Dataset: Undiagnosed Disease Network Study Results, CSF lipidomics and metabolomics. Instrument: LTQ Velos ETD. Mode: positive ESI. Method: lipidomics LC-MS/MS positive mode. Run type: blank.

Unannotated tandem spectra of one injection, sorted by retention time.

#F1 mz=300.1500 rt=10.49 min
300.1504 100
283.1981 20
282.0846 9
265.3285 1
264.0092 2
259.1300 1
257.9404 1
255.0557 1
254.1610 2
244.2250 1
241.9217 1
241.0657 2
240.2712 2
237.1660 1
228.0724 2
214.9341 1
167.9954 1
156.0060 1
154.1646 1
124.0996 1
70.0829 1

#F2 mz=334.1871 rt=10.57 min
317.1894 100
316.0786 38
299.1823 14
289.2586 9
274.7020 13
267.2332 13
171.1596 33
169.1841 23
167.0557 14
157.1637 13
155.0752 12
149.0721 18
141.0985 10
131.0900 13
123.1106 9
115.1207 31
113.0982 24
111.0332 15
109.1114 21
101.0634 31
99.0831 19
97.0352 44

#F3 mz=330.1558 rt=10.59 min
313.2397 100
312.3739 31
295.1260 18
289.0927 7
287.1127 7
286.0719 8
274.1641 5
270.9795 12
270.0702 40
268.3200 12
267.1026 11
258.1708 5
256.1511 10
253.1862 16
245.0466 10
213.1175 9
207.0707 23
203.0929 7
197.2180 5
186.0984 23
145.0622 8
130.1264 6

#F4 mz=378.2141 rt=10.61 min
378.2178 100
361.2188 54
360.1336 54
346.3161 6
343.0233 21
334.0009 6
320.2693 14
318.2199 38
316.2011 7
314.9525 10
302.1181 14
248.1750 13
181.1773 7
157.1282 19
141.1021 12
137.1447 7
123.0515 17
115.0924 12
113.0744 13
99.0647 22
97.0234 8
95.0603 13

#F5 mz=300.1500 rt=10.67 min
283.1058 100
282.0093 45
280.2575 4
265.1086 7
255.1743 6
254.1862 7
253.1603 3
245.1541 7
243.0452 4
242.2139 6
241.1153 8
240.0695 7
237.0267 9
226.0063 6
222.1100 3
199.0925 7
194.1001 4
180.1319 3
179.1855 3
168.1439 5
123.1170 4
111.9968 3

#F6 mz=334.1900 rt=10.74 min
317.0956 100
316.2100 38
299.2234 18
275.1948 15
274.2245 15
222.2070 14
204.1429 15
191.1596 12
171.1169 42
169.0419 39
167.0565 15
157.0891 18
149.1534 31
141.1198 9
129.1090 8
123.0756 10
116.1135 15
115.1364 42
111.1015 18
101.0689 47
99.0192 22
97.0346 31

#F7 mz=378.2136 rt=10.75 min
360.1143 58
309.6678 56
305.9296 37
300.3622 42
297.2772 41
280.0587 55
262.0511 56
252.0204 45
154.0257 42
123.0809 78
116.0156 40
99.0439 50
98.0622 52
97.0652 100

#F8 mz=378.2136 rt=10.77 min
361.2301 100
360.2740 86
343.2750 22
334.1332 14
333.2557 16
332.1833 12
320.2089 17
318.9901 10
317.9403 29
315.3460 9
289.7503 9
248.2843 12
243.2658 8
231.1489 12
195.0521 16
190.0286 11
180.1859 10
141.1505 19
123.1351 26
115.1072 41
99.1117 37
97.0714 18

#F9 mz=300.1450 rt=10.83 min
283.8477 3
283.1494 100
282.2326 33
265.2446 6
256.9734 4
255.1907 4
254.0951 11
244.2855 3
241.0079 11
240.0121 5
239.1989 5
232.1004 4
225.2273 3
224.1579 2
212.1399 3
207.1635 4
204.1989 3
183.2344 4
179.2267 3
173.1645 5
167.0742 3
123.1208 3

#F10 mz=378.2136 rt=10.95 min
361.2773 66
360.3847 100
355.0917 18
343.2021 28
336.9458 25
319.1669 16
318.1634 27
315.2015 20
292.9923 14
248.1634 21
196.1105 10
195.2458 27
181.1559 11
158.8002 20
157.1473 15
155.1302 12
141.1130 13
123.1632 10
115.1181 31
113.1258 46
111.1362 19
99.1066 36

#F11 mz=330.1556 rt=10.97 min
313.2278 100
312.3503 53
295.1636 9
289.0730 8
288.2245 8
286.2812 5
272.1717 10
271.0977 10
270.2970 45
269.2557 8
268.2383 13
267.1595 11
256.1606 6
253.2311 8
249.1360 6
244.9054 12
207.1874 36
199.0699 5
186.1489 28
169.1438 6
141.1299 5
129.0426 4

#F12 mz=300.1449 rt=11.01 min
291.2418 6
283.0927 100
282.1426 40
281.2256 6
272.0214 4
265.0874 8
263.2733 2
259.0721 4
257.9335 2
255.0924 2
254.0962 12
243.0037 9
241.9436 3
241.1627 7
240.1660 8
238.1725 3
237.1968 3
225.2500 4
210.1734 3
168.0216 6
164.8483 3
118.0290 3
